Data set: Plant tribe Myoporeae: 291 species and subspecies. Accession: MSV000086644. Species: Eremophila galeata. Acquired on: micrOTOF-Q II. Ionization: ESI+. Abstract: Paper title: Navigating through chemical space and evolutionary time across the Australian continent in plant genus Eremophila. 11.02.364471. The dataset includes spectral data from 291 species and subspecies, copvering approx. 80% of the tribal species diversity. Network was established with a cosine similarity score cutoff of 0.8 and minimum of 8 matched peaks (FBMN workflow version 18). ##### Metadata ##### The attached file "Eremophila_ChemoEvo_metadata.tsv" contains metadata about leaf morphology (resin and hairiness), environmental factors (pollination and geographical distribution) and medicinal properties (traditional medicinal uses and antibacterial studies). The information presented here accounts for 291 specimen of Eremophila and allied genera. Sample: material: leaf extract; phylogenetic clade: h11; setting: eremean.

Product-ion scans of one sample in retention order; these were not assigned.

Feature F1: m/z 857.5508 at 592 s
271.2390:6 289.2545:6 307.2605:5 375.2520:18 376.2549:4 393.2639:100 394.2673:23 411.2760:31 412.2816:11 429.2843:12 430.2832:4

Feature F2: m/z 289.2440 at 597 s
67.0542:15 69.0702:18 70.0901:9 77.0395:14 79.0547:33 81.0698:100 83.0837:11 91.0571:20 93.0702:50 94.0723:13 95.0866:89 97.1022:10 105.0698:21 106.0763:17 107.0859:61 109.1005:61 111.0824:8 111.1168:10 119.0840:35 121.1014:45 123.1164:31 131.0872:10 133.1045:20 135.1143:50 145.0975:16 147.1174:25 149.1340:15 159.1139:16 161.1323:17 163.1490:9 173.1279:13 175.1453:13 191.1742:9 215.1787:11 243.2353:9 289.2432:11

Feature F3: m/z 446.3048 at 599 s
69.0687:9 81.0706:15 83.0818:9 93.0698:11 95.0861:26 105.0732:13 107.0835:21 109.1027:15 121.1004:21 123.1186:28 135.1171:21 137.1332:11 147.1161:20 149.1333:17 151.1088:13 159.1153:9 161.1382:12 163.1447:17 164.1517:10 165.1312:11 175.1461:15 177.1645:12 189.1721:12 201.1606:14 203.1743:9 215.1811:15 231.2196:6 233.2241:7 271.2441:45 272.2472:10 287.2254:6 289.2524:100 290.2527:21 325.1932:7 393.2720:7 430.3277:15

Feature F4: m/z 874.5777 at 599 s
252.2410:5 271.2503:8 289.2523:100 290.2578:21 291.2474:6 375.2325:5 376.2447:5 393.2613:93 394.2685:15 411.2710:32 412.2733:18 446.3134:93 447.3194:29 448.3211:9

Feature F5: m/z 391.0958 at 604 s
67.0546:12 81.0689:8 95.0857:13 97.1021:11 104.0035:5 105.0698:7 109.1024:18 119.0854:6 123.1211:10 133.1027:12 135.1119:9 135.1369:6 137.1374:5 147.1142:9 149.1326:9 157.0972:6 159.1147:8 175.1497:11 201.1594:6 215.1782:7 217.0619:6 270.2277:10 271.2432:11 289.2523:19 289.3078:6 343.0494:7 358.0743:15 359.0735:6 361.0530:18 362.0508:9 375.0753:7 375.1027:12 376.0840:48 377.0883:16 378.0868:7 391.1006:100

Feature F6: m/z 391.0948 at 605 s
69.0797:8 81.0703:22 95.0840:29 107.0837:10 109.1009:30 119.0859:9 121.0983:13 123.1190:15 133.1026:6 135.1148:20 137.1325:8 145.0979:14 147.1163:16 149.1360:14 153.1284:7 159.1105:8 161.1343:15 163.1525:8 165.1256:8 175.1495:13 177.1695:8 187.1462:10 201.1786:6 213.1809:7 215.1799:6 271.2400:13 289.2526:22 343.0468:12 358.0667:14 361.0553:46 362.0593:11 362.1568:8 375.0695:29 376.0826:100 376.2227:9 377.0826:31

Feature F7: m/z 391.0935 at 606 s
81.0707:11 93.0673:10 95.0855:12 97.1043:5 99.0783:4 105.0680:5 107.0860:15 109.1012:16 121.1035:17 123.1160:8 133.1024:7 135.1172:14 137.1301:5 147.1144:12 149.1290:10 159.1175:7 161.1421:7 163.1477:7 175.1432:6 177.1631:8 189.1635:7 203.1715:5 215.1810:6 271.2397:11 289.2617:14 333.0554:10 343.0464:7 344.0635:5 358.0690:19 359.0699:10 361.0544:41 362.0588:7 375.0685:19 376.0767:100 377.0860:27 378.0822:9

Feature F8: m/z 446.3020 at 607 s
69.0676:8 81.0682:14 83.0839:7 95.0876:17 105.0689:8 107.0868:7 109.0999:33 119.0877:7 121.1024:9 123.1155:17 133.1047:10 135.1143:24 137.1257:9 144.1159:7 145.0979:9 147.1173:10 149.1325:14 150.1320:7 151.1565:9 161.1311:18 163.1534:10 165.1215:7 173.1295:11 175.1520:19 177.1665:8 187.1476:8 189.1700:12 201.1580:9 215.1806:9 271.2388:47 272.2457:7 287.2395:7 289.2514:100 290.2567:32 375.2650:9 430.3292:7

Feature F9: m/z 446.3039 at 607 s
69.0707:9 81.0688:25 93.0721:9 95.0861:29 107.0848:9 109.1020:21 119.0854:9 121.0994:14 122.1013:6 123.1158:14 133.0981:13 134.1113:11 135.1161:12 137.1306:8 147.1171:17 149.1336:17 159.1254:6 161.1311:12 163.1480:16 173.1331:7 175.1502:16 177.1644:9 187.1483:7 189.1669:11 193.1539:6 201.1616:8 202.1732:6 215.1814:13 229.1859:8 231.2213:7 271.2427:39 272.2535:15 287.2383:13 289.2522:100 290.2549:20 430.3466:9

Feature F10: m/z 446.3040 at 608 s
81.0688:14 83.0836:7 93.0785:6 95.0857:13 107.0878:11 109.1002:20 119.0833:8 121.1036:12 123.1143:30 133.1019:11 135.1212:17 137.1268:10 145.0980:6 147.1155:12 149.1332:17 151.1439:9 159.1215:5 161.1311:10 163.1421:10 165.1242:9 175.1484:14 177.1665:10 189.1649:6 201.1598:8 215.1746:13 229.1913:8 256.0853:6 261.2995:5 270.2320:9 271.2395:32 272.2432:10 289.2523:100 290.2573:22 291.2561:7 375.2448:5 430.3304:8

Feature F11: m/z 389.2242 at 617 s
79.0513:16 81.0694:23 92.0528:14 93.0678:17 95.0837:33 107.0858:21 109.1009:13 117.0677:12 119.0853:13 121.1039:19 123.1155:11 131.0847:21 133.0984:19 135.1145:15 145.0999:16 147.1137:15 157.0992:11 159.1163:28 163.1114:16 171.1180:18 173.1355:11 185.1345:14 211.1444:14 225.1593:13 267.2129:29 285.2175:23 327.0469:12 329.0243:12 333.0660:23 333.1176:16 358.0748:58 359.0692:14 361.0655:48 375.0685:25 376.0728:100 377.0941:17

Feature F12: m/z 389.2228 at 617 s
79.0555:41 81.0687:46 91.0544:22 93.0707:30 95.0855:34 105.0711:34 107.0851:42 109.1031:47 113.0946:22 117.0690:19 119.0852:43 121.0978:24 123.1159:34 133.1029:28 135.1164:42 145.1011:45 147.1167:48 157.0999:19 159.1181:65 161.1336:42 169.1023:29 173.1333:29 175.1105:20 175.1486:24 185.1396:19 187.1525:22 201.1651:27 211.1499:44 229.1561:23 267.2076:50 285.2197:52 333.0636:38 358.0648:57 361.0648:78 375.0737:22 376.0787:100

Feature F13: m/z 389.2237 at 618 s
67.0522:32 79.0533:60 81.0693:78 91.0526:61 93.0676:100 95.0848:86 105.0689:81 107.0838:63 109.0994:94 119.0843:54 121.1019:70 131.0835:35 133.1003:79 135.1184:55 145.1002:71 147.1174:85 149.1300:54 157.0977:45 159.1158:79 161.1329:64 163.1456:44 171.1152:32 173.1329:45 185.1322:56 187.1487:42 197.1317:51 201.1637:45 227.1805:34 229.1555:33 257.2274:35 267.2115:75 285.2201:80 333.0696:40 358.0774:35 361.0537:60 376.0890:79

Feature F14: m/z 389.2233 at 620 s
67.0521:32 79.0540:27 81.0696:64 91.0569:37 93.0690:100 95.0854:97 105.0680:62 107.0853:77 109.1016:61 119.0854:92 121.1018:84 123.1160:58 131.0849:63 133.1003:63 135.1162:54 145.1010:87 147.1149:71 149.1344:27 159.1139:93 161.1321:51 171.1179:40 173.1326:50 185.1339:38 187.1488:50 197.1293:31 199.1446:32 201.1610:50 211.1473:38 213.1629:30 215.1763:29 225.1606:35 227.1783:35 257.2224:39 267.2155:44 285.2199:68 361.0540:38

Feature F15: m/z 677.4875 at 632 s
167.0377:4 255.2066:5 257.2457:8 267.2074:6 275.2262:5 285.2202:11 287.2088:4 301.2181:4 303.2296:30 304.2374:7 319.2285:9 320.2430:6 321.2445:36 322.2441:4 339.2505:100 340.2592:14 340.3279:5 341.2678:5 342.1545:4 377.7692:4

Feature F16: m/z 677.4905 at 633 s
257.2273:10 267.1964:5 270.2550:5 285.2192:12 303.2367:16 319.2209:6 320.2302:5 321.2433:44 322.1151:6 322.2409:18 322.3377:5 339.2504:100 340.2596:21 341.2518:8 463.2771:5

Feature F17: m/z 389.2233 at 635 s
79.0547:15 81.0679:31 91.0547:29 93.0691:30 95.0858:48 105.0696:20 107.0845:37 109.0998:26 119.0868:15 121.0991:50 123.1189:31 129.0724:13 131.0815:22 133.0629:19 133.1005:24 135.1146:33 145.1016:14 147.1158:25 155.0927:13 159.1143:16 161.1342:23 163.1458:15 173.1295:16 197.1284:16 201.1614:25 211.1469:24 227.1779:17 257.2303:13 267.2095:30 285.2215:37 333.0709:18 358.0690:44 361.0546:52 362.0574:18 375.0703:24 376.0773:100

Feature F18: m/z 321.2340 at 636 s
67.0541:34 69.0701:26 79.0527:32 81.0688:72 83.0842:23 91.0543:21 93.0691:60 95.0849:100 97.1005:15 105.0691:42 107.0853:78 109.1009:78 119.0859:49 121.1006:59 122.1036:11 123.1159:42 131.0859:21 133.1002:52 135.1157:54 145.1000:29 147.1150:51 149.1324:47 159.1164:24 161.1316:33 163.1470:21 173.1303:24 175.1452:28 177.1636:13 187.1469:31 189.1572:11 201.1625:37 215.1771:11 257.2268:38 275.2375:20 285.2219:14 303.2338:14

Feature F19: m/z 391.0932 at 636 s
81.0686:16 91.0545:6 93.0689:11 95.0838:10 105.0709:7 107.0861:11 109.1008:14 119.0857:8 121.0999:10 131.0881:7 133.0977:10 135.1176:9 145.1019:14 147.1159:11 159.1179:14 161.1333:9 173.1317:7 183.1187:7 185.1340:9 187.1518:6 211.1449:7 267.2108:11 285.2209:18 286.2236:9 315.0410:8 327.0466:10 330.0837:8 333.0580:24 343.0419:11 358.0669:34 359.0723:9 361.0529:81 362.0582:20 375.0706:37 376.0787:100 377.0840:21

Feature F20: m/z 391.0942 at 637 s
91.0545:4 93.0713:7 95.0853:10 107.0862:6 109.1022:10 119.0838:7 121.1010:6 133.1016:6 135.1190:5 145.1030:5 147.1194:7 159.1151:7 161.1327:9 173.1306:4 185.1290:5 267.2116:12 285.2248:7 286.2261:4 327.0489:7 330.0705:6 331.0775:4 333.0605:17 343.0457:7 358.0684:30 359.0749:13 361.0551:68 362.0596:14 375.0730:36 376.0779:100 377.0789:15

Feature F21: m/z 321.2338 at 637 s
67.0541:31 69.0699:33 79.0536:23 81.0697:69 83.0852:32 91.0534:24 93.0699:61 95.0848:100 97.1009:14 105.0697:28 107.0860:58 109.1010:95 119.0840:44 121.1010:64 123.1166:45 131.0846:17 133.1022:36 135.1156:54 137.1327:12 145.1000:24 147.1160:40 149.1322:45 159.1172:19 161.1337:37 163.1479:22 173.1326:27 175.1465:34 187.1478:29 189.1621:15 199.1443:11 201.1616:37 257.2313:27 267.2065:13 275.2405:19 285.2230:14 303.2254:13

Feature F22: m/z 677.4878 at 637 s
257.2252:9 275.2359:24 276.2389:5 285.2183:7 303.2314:66 304.2331:15 305.2440:5 321.2417:100 322.2455:21 323.2553:8

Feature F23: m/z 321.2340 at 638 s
67.0542:23 69.0696:32 79.0540:15 81.0697:68 83.0841:24 91.0546:15 93.0698:40 95.0853:100 97.1018:14 105.0698:24 107.0853:55 109.1008:86 119.0863:28 121.1010:53 123.1165:36 131.0854:18 133.1010:41 135.1154:57 137.1322:16 145.1027:15 147.1170:34 149.1325:35 159.1166:22 161.1314:29 163.1471:18 173.1319:18 175.1482:16 177.1647:11 187.1494:16 189.1627:12 201.1619:25 257.2269:20 269.2281:13 275.2381:11 287.2378:13 305.2474:14

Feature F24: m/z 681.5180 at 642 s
277.2523:4 287.2378:5 305.2467:64 306.2500:11 323.2578:100 324.2605:23

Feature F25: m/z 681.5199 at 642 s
287.2375:5 305.2466:60 306.2500:13 323.2572:100 324.2603:23

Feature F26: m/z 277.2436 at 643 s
67.0557:35 69.0700:36 79.0529:31 81.0692:78 83.0861:34 93.0694:45 95.0850:100 96.0871:6 97.0668:13 97.1023:21 105.0666:20 107.0883:37 109.0593:8 109.0997:60 111.0982:6 111.1186:9 119.0850:15 121.1025:53 122.1039:5 123.1149:42 125.1091:6 133.1037:16 135.1150:36 137.1318:18 147.1163:11 149.1284:12 149.1549:11 161.1311:21 163.1496:15 177.1658:11 193.2111:6 203.1752:9 204.1747:9 217.1886:7 219.2041:6 259.2468:10

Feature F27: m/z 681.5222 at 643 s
277.2522:5 287.2373:5 305.2463:65 306.2496:12 323.2578:100 324.2595:23

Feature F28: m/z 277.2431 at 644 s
67.0524:39 69.0690:29 71.0930:7 79.0527:21 81.0694:100 83.0482:6 83.0845:25 91.0523:10 93.0689:15 94.0742:5 95.0851:99 96.0857:5 97.1002:14 105.0695:8 107.0861:29 109.0996:63 110.1068:15 111.1178:10 119.0838:5 121.1013:28 123.1176:12 133.1015:7 135.1177:14 137.1300:9 139.1086:5 149.1307:15 151.1144:4 151.1497:6 161.1355:5 163.1485:9 175.1476:7 177.1601:6 189.1641:7 203.1726:11 259.2340:12

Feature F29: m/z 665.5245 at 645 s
269.2311:4 271.2372:5 277.2529:6 287.2337:7 289.2500:5 305.2481:69 306.2524:14 307.2620:8 323.2560:100 324.2592:21

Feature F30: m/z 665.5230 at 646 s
271.2388:6 277.2500:8 287.2418:7 289.2502:9 305.2468:74 306.2519:19 307.2785:6 323.2564:100 324.2635:27 341.2804:5

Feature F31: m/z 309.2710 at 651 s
67.0540:33 69.0693:44 79.0544:25 81.0691:83 83.0838:31 91.0545:12 93.0691:46 95.0860:100 96.0901:7 97.0673:7 97.1036:19 105.0679:14 107.0844:40 109.1014:62 110.1004:7 111.0798:10 111.1167:7 119.0848:14 121.1009:54 122.1074:6 123.1154:43 133.1030:15 135.1156:38 136.1159:11 137.1320:6 147.1185:10 149.1309:46 150.1366:8 151.1688:6 161.1355:14 163.1486:17 167.1347:7 175.1475:6 177.1608:12 217.1897:7 273.2585:9

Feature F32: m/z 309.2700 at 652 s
67.0542:20 69.0688:46 70.0711:5 79.0527:24 81.0698:88 83.0844:34 91.0553:6 93.0704:37 95.0850:100 96.0894:12 97.1002:17 105.0684:12 107.0855:46 109.1015:90 110.1019:11 111.1209:6 119.0849:10 121.1011:53 122.1091:9 123.1169:46 133.0999:12 135.1166:34 137.0940:6 137.1327:10 147.1161:9 149.1326:29 151.1534:5 161.1314:8 162.1361:6 163.1460:17 175.1476:7 177.1614:9 189.1618:5 203.1775:8 273.2570:13 291.2687:8

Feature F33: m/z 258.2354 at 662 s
69.0697:8 79.0549:8 81.0684:20 83.0835:8 93.0671:6 95.0843:26 97.1059:7 107.0846:11 109.1008:29 123.1165:85 124.1206:15 135.1175:50 136.1183:10 144.0863:8 149.1315:100 150.1424:18 205.1957:49 220.7943:7

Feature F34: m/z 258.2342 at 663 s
69.0698:6 71.0822:5 77.0400:4 79.0539:6 81.0721:11 83.0893:5 93.0694:7 93.0921:4 95.0847:18 97.1007:12 107.0893:6 108.0802:4 109.1025:27 120.1032:5 121.0988:8 123.1161:100 124.1186:13 135.1171:38 149.1324:79 150.1309:8 164.1523:6 205.1938:56 206.1980:16 207.2022:5

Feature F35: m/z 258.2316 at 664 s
67.0550:6 81.0697:14 93.0696:12 95.0838:24 97.0983:8 107.0850:13 109.1004:45 123.1156:100 124.1186:9 135.1155:49 136.1201:5 149.1326:71 150.1423:8 205.1942:40 206.1950:5

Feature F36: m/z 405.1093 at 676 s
81.0688:100 93.0668:37 95.0863:33 97.1007:37 105.0727:30 107.0830:35 109.1036:49 121.1023:59 123.1141:35 133.1019:45 135.1202:42 145.1025:51 161.0910:37 161.1331:36 163.1079:26 163.1472:38 171.1174:33 175.1459:30 177.1240:25 185.1344:31 201.1575:37 203.1424:24 207.1223:27 213.1606:27 227.1841:36 255.2151:24 257.2280:50 267.2518:30 283.1944:24 303.2321:43 344.0798:26 344.1581:36 345.0906:24 372.0822:65 375.0735:38 390.0969:90

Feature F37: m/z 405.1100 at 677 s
67.0525:5 69.0707:6 83.0861:6 93.0674:8 95.0863:10 107.0881:8 109.1016:13 117.0741:7 121.0979:25 123.1180:12 131.0833:8 133.1020:7 135.1151:6 145.0997:5 147.0837:8 147.1165:10 159.1163:5 173.1312:9 187.1509:9 193.1339:7 199.1419:5 199.1635:9 203.1354:6 211.1534:5 213.1618:5 255.2106:6 285.2218:7 303.2290:6 329.0527:6 344.0961:8 345.0882:7 372.0829:8 375.0651:14 390.0945:12 391.0851:8 405.1144:100

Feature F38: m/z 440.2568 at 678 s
83.0851:15 95.0836:36 107.0866:27 109.1001:37 121.1013:39 123.1165:40 131.0813:13 133.1031:14 135.1171:16 139.0789:15 147.1147:14 149.1274:12 159.1189:9 161.1284:24 163.1464:15 173.1312:13 175.1498:13 179.1067:12 199.1385:9 219.1425:18 231.1342:11 232.1407:9 233.1507:14 245.1509:23 255.2102:36 283.2110:19 285.2162:12 301.2133:100 302.2202:29 303.2348:17 319.2260:15 369.2024:11 387.2242:20 388.2101:11 405.2316:20 406.2408:13

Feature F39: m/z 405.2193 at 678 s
67.0544:34 81.0674:50 83.0845:47 91.0512:25 93.0698:54 95.0845:50 105.0686:30 107.0831:48 109.1004:100 119.0898:35 121.1050:60 123.1144:69 131.0841:46 133.1012:27 135.1182:77 145.1088:28 147.1135:47 149.0626:31 149.1380:31 159.1148:35 173.1326:29 185.1353:34 187.1177:23 187.1496:49 189.1282:24 199.1463:26 200.1476:23 201.1620:23 205.1180:24 255.2205:32 273.2165:28 319.2285:27 344.1062:28 359.1268:38 375.0634:33 390.0896:83

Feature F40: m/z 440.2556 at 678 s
83.0824:12 93.0701:12 95.0871:13 107.0892:16 109.0995:53 119.0867:16 121.1005:31 123.1148:26 133.0967:14 135.1168:27 145.1003:11 147.1153:13 149.1313:13 157.0991:12 159.1124:21 173.1323:19 177.0902:13 185.1281:17 191.1082:12 193.1194:11 199.1477:15 201.1602:11 205.1257:12 207.1426:13 227.1452:13 231.1325:11 245.1600:14 255.2107:42 257.2235:20 283.1982:17 301.2147:100 302.2159:31 319.2297:31 387.2104:29 388.2194:12 405.2514:18
